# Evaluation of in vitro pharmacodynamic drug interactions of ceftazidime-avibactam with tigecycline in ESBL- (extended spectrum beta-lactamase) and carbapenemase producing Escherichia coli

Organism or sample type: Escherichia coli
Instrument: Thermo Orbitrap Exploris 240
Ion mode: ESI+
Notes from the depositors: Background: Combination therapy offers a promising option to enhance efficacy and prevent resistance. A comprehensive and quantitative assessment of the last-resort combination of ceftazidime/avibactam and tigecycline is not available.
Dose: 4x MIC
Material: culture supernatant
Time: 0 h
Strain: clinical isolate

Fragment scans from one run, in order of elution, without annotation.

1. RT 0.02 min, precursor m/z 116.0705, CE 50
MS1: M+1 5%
70.065 999
116.071 199

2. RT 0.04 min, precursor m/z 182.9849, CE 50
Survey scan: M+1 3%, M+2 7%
70.065 999
72.081 586
113.963 511
44.050 509
56.942 475

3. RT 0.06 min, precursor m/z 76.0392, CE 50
76.039 999
62.582 902

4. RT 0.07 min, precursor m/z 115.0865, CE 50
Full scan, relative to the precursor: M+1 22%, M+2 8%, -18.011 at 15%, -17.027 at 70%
70.065 999
52.892 59
77.653 49
43.009 48
89.326 47
91.769 45
60.731 45
46.780 42
56.887 42

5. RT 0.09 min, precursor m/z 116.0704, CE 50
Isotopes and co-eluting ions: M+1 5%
70.065 999
116.071 208

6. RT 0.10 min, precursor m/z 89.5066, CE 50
44.049 999
50.714 63

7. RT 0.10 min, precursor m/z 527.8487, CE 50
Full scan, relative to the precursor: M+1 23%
228.427 999
76.502 205
465.092 190
203.121 179
71.186 164

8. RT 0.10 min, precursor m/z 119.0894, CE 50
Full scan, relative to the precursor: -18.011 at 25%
49.934 999
73.084 831
109.986 798
53.829 734

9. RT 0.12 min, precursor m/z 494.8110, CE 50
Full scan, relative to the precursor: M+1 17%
228.434 999
228.403 821
144.678 389
213.321 380
53.012 372
224.947 350
93.940 348
155.581 287

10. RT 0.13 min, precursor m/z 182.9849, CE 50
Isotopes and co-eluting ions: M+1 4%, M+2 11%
70.065 999
153.685 929
126.973 858
72.081 850
44.601 819
58.271 778
48.364 764
115.360 760
149.499 733

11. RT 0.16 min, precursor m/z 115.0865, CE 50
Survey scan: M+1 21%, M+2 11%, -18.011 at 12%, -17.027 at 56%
70.065 999
115.087 60
71.048 44
109.857 43

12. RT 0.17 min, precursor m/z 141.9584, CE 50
70.065 999
96.081 352
114.091 145
